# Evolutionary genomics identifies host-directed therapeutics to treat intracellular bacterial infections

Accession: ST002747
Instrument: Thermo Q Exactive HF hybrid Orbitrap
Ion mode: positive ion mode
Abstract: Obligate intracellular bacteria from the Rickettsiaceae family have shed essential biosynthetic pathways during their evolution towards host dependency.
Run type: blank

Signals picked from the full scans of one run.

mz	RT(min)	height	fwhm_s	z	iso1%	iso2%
469.3928	5.97	1.3e5	3	-	-	-
585.5286	5.97	1.1e5	16	-	-	-
527.4351	5.97	1.5e5	31	-	-	-
524.3062	5.97	1.1e5	4	-	-	-
605.5507	5.97	1.1e5	11	-	-	-
353.1569	5.99	5.4e5	12	-	-	-
726.5432	6.00	4.6e5	2	-	-	-
397.1831	6.08	5.8e5	3	-	-	-
296.2197	6.11	2.7e5	3	-	-	-
1048.8239	6.12	1.6e5	3	-	-	-
364.2843	6.12	1.1e5	6	-	-	-
483.4602	6.12	1.0e5	2	-	-	-
652.6239	6.13	1.3e5	4	-	-	-
435.3948	6.14	7.7e4	5	-	-	-
702.5423	6.14	4.0e5	5	-	-	-
459.3543	6.16	2.3e5	4	1	33	-
576.5561	6.16	1.4e5	7	1	50	-
643.5308	6.16	9.0e4	3	-	-	-
746.5072	6.16	8.2e4	4	-	-	-
870.7046	6.16	7.7e4	3	-	-	-
800.3952	6.16	9.5e4	3	-	-	-
419.2833	6.16	8.8e4	6	-	-	-
512.5040	6.16	7.7e4	14	-	-	-
595.5886	6.17	5.3e5	21	1	34	-
377.2296	6.17	1.3e5	4	-	-	-
356.3270	6.17	7.9e4	12	-	-	-
812.6164	6.17	1.5e5	5	1	76	-
836.4653	6.17	1.0e5	4	1	43	-
777.3284	6.18	1.3e5	4	1	46	-
774.5413	6.19	1.5e5	4	-	-	-
770.5636	6.19	8.6e4	6	-	-	-
647.5552	6.19	8.4e4	4	-	-	-
570.5719	6.20	8.9e4	8	-	-	-
782.5652	6.20	3.4e5	5	1	49	21
698.4708	6.20	1.3e5	4	-	-	-
728.5586	6.20	1.1e5	6	-	-	-
726.5019	6.21	1.7e5	12	-	-	-
337.2353	6.21	1.1e5	13	-	-	-
768.5494	6.22	3.2e5	5	1	54	-
762.6005	6.22	3.1e5	5	1	55	-
496.4726	6.23	2.5e5	4	1	41	-
597.5925	6.23	1.8e5	5	1	24	-
285.1308	6.24	2.0e5	12	-	-	-
1004.7973	6.24	1.8e5	4	1	78	31
583.5757	6.24	1.3e5	4	-	-	-
443.3343	6.24	9.3e4	12	-	-	-
335.1252	6.24	8.5e4	13	-	-	-
774.3789	6.25	9.6e4	4	-	-	-
309.1308	6.25	1.0e5	16	-	-	-
359.2404	6.25	8.7e4	11	-	-	-
690.6033	6.26	7.8e4	9	-	-	-
1072.3076	6.27	2.0e5	4	1	91	98
329.2467	6.27	1.5e5	18	-	-	-
1113.3346	6.27	1.4e5	5	1	98	103
343.2623	6.27	1.1e5	8	-	-	-
563.5512	6.27	9.7e4	12	-	-	-
811.6689	6.27	9.5e4	5	1	58	-
790.3739	6.27	8.3e4	5	-	-	-
611.4649	6.27	2.5e5	5	1	43	-
606.5092	6.27	2.4e5	5	1	45	-
369.3516	6.27	1.3e5	5	-	-	-
635.5442	6.27	9.3e4	17	-	-	-
822.7045	6.27	8.1e4	2	-	-	-
895.5758	6.29	1.1e5	6	-	-	-
810.5988	6.29	3.6e5	5	1	52	-
468.4778	6.29	1.5e5	5	1	31	-
315.2311	6.29	7.7e4	16	-	-	-
476.3227	6.31	8.4e4	20	-	-	-
551.5514	6.31	2.0e5	6	1	41	-
354.1606	6.31	1.1e5	12	-	-	-
413.2666	6.32	2.4e5	18	-	-	-
814.6324	6.33	3.3e5	9	1	55	22
225.2093	6.33	1.8e5	13	-	-	-
618.5677	6.33	1.2e5	3	-	-	-
771.5723	6.34	1.4e5	5	-	-	-
684.2030	6.35	4.3e5	5	1	68	49
792.5520	6.35	1.1e5	4	-	-	-
960.7711	6.36	2.2e5	5	1	67	24
353.1570	6.36	5.5e5	12	-	-	-
770.5703	6.36	3.2e5	4	-	-	-
332.2905	6.36	2.5e5	12	-	-	-
382.3164	6.36	1.7e5	19	-	-	-
398.1867	6.36	7.9e4	12	-	-	-
772.3627	6.37	1.9e5	5	1	42	-
767.4078	6.37	3.1e5	5	1	35	-
851.5017	6.38	1.6e5	5	1	43	-
907.5641	6.38	1.1e5	8	-	-	-
750.6608	6.38	9.8e4	5	1	71	-
782.5659	6.39	2.8e5	5	1	43	-
576.4181	6.39	8.3e4	6	-	-	-
893.5488	6.40	1.7e5	9	-	-	-
589.4809	6.40	1.0e5	8	-	-	-
698.4712	6.40	9.2e4	5	1	72	-
736.6443	6.40	8.6e4	3	-	-	-
681.4489	6.40	7.9e4	8	-	-	-
795.4389	6.40	1.9e5	5	-	-	-
301.7956	6.40	1.6e5	6	-	-	-
800.3945	6.40	1.2e5	3	-	-	-
220.9346	6.40	8.1e4	28	-	-	-
798.6367	6.41	1.0e5	5	-	-	-
251.1854	6.41	9.5e4	31	-	-	-
836.4662	6.41	9.4e4	3	-	-	-
642.5274	6.41	7.9e4	8	-	-	-
385.3789	6.41	7.8e4	13	-	-	-
864.4969	6.42	2.5e5	7	1	45	-
829.4292	6.42	1.5e5	8	-	-	-
894.5514	6.42	1.1e5	7	-	-	-
563.4666	6.42	1.1e5	23	-	-	-
670.5613	6.42	1.1e5	6	-	-	-
302.3054	6.42	9.3e4	29	-	-	-
779.5937	6.42	3.5e5	6	1	14	-
585.4489	6.42	1.3e5	5	-	-	-
676.6094	6.42	9.7e4	4	-	-	-
572.4500	6.42	8.9e4	5	-	-	-
1381.6537	6.43	4.8e5	4	1	72	38
825.4852	6.43	2.5e5	6	1	35	-
615.4921	6.43	1.2e5	13	1	54	-
778.6764	6.43	8.5e4	3	-	-	-
718.2951	6.44	5.8e5	4	1	34	16
828.4262	6.44	3.8e5	6	-	-	-
830.4402	6.44	1.9e5	6	1	35	-
605.5509	6.44	1.4e5	34	-	-	-
307.1751	6.44	8.0e4	8	-	-	-
256.2635	6.44	7.7e4	12	-	-	-
738.3922	6.44	7.6e4	3	-	-	-
334.1989	6.45	1.9e5	5	-	-	-
377.2297	6.45	1.5e5	6	-	-	-
532.5303	6.45	1.4e5	7	1	38	-
352.2460	6.45	1.4e5	5	-	-	-
406.3294	6.45	9.3e4	5	-	-	-
474.4884	6.45	8.5e4	6	-	-	-
577.4044	6.45	7.7e4	4	-	-	-
423.2834	6.45	2.5e5	5	-	-	-
712.4866	6.45	1.5e5	23	-	-	-
631.5739	6.45	8.6e4	3	-	-	-
591.4035	6.45	8.5e4	5	-	-	-
369.3113	6.45	8.4e4	3	-	-	-
459.3544	6.46	3.9e5	6	1	27	-
308.8616	6.46	1.1e5	7	-	-	-
335.8806	6.46	9.6e4	6	-	-	-
519.4970	6.47	8.5e4	28	-	-	-
768.5518	6.48	2.6e5	6	1	45	-
697.6537	6.48	1.3e5	5	-	-	-
661.5599	6.48	8.7e4	25	-	-	-
305.9121	6.48	7.7e4	32	-	-	-
790.3747	6.48	1.3e5	5	1	42	-
696.6506	6.50	2.6e5	5	-	-	-
916.7453	6.50	2.2e5	5	1	59	26
790.5340	6.50	8.8e4	5	-	-	-
797.4542	6.51	1.1e5	5	-	-	-
612.5927	6.52	1.1e5	6	-	-	-
496.5093	6.52	3.6e5	5	1	38	-
695.4993	6.52	2.1e5	9	-	-	-
774.3790	6.56	2.2e5	4	1	30	-
795.4394	6.56	1.4e5	4	1	44	-
769.4232	6.56	8.4e4	4	-	-	-
328.3210	6.56	8.0e4	31	-	-	-
579.4971	6.56	7.9e4	4	-	-	-
721.4028	6.56	7.7e4	4	-	-	-
798.6378	6.57	8.8e4	4	-	-	-
369.3517	6.57	2.5e5	6	1	31	-
642.5850	6.57	7.9e4	5	1	51	-
566.5508	6.57	7.8e4	5	-	-	-
558.4884	6.58	2.9e5	5	1	42	12
586.5193	6.58	1.3e5	4	1	43	-
772.3629	6.58	9.4e4	7	-	-	-
680.5489	6.58	9.2e4	4	-	-	-
563.4442	6.59	5.4e5	6	1	42	-
599.5155	6.59	1.4e5	7	-	-	-
420.2594	6.59	1.3e5	26	-	-	-
600.5186	6.59	9.8e4	8	-	-	-
767.4075	6.59	8.2e4	8	-	-	-
772.6214	6.59	1.4e5	6	1	73	-
443.3347	6.60	7.8e4	8	-	-	-
734.6510	6.60	8.8e4	5	1	57	-
296.2198	6.61	1.8e5	26	-	-	-
701.4100	6.62	9.6e4	13	-	-	-
749.6252	6.63	1.2e5	5	-	-	-
656.5436	6.63	9.1e4	2	-	-	-
285.1309	6.63	2.1e5	10	-	-	-
633.6378	6.63	8.5e4	7	-	-	-
393.2976	6.64	9.0e4	12	-	-	-
748.6223	6.65	2.8e5	4	-	-	-
872.7194	6.65	2.0e5	5	1	56	-
575.5038	6.65	1.5e5	38	-	-	-
492.4781	6.65	9.3e4	18	-	-	-
754.5741	6.65	1.5e5	5	-	-	-
283.2825	6.65	1.2e5	6	-	-	-
583.5974	6.65	1.1e5	12	-	-	-
279.0934	6.65	1.0e5	22	-	-	-
813.4495	6.65	8.9e4	2	-	-	-
512.5039	6.65	8.0e4	10	-	-	-
553.5050	6.65	7.6e4	2	-	-	-
513.4997	6.66	1.6e5	4	-	-	-
802.4099	6.66	1.4e5	5	-	-	-
438.4671	6.66	1.3e5	5	-	-	-
228.2323	6.66	1.3e5	40	-	-	-
576.5071	6.66	1.3e5	4	-	-	-
496.4730	6.66	1.1e5	4	-	-	-
820.7385	6.66	1.1e5	9	-	-	-
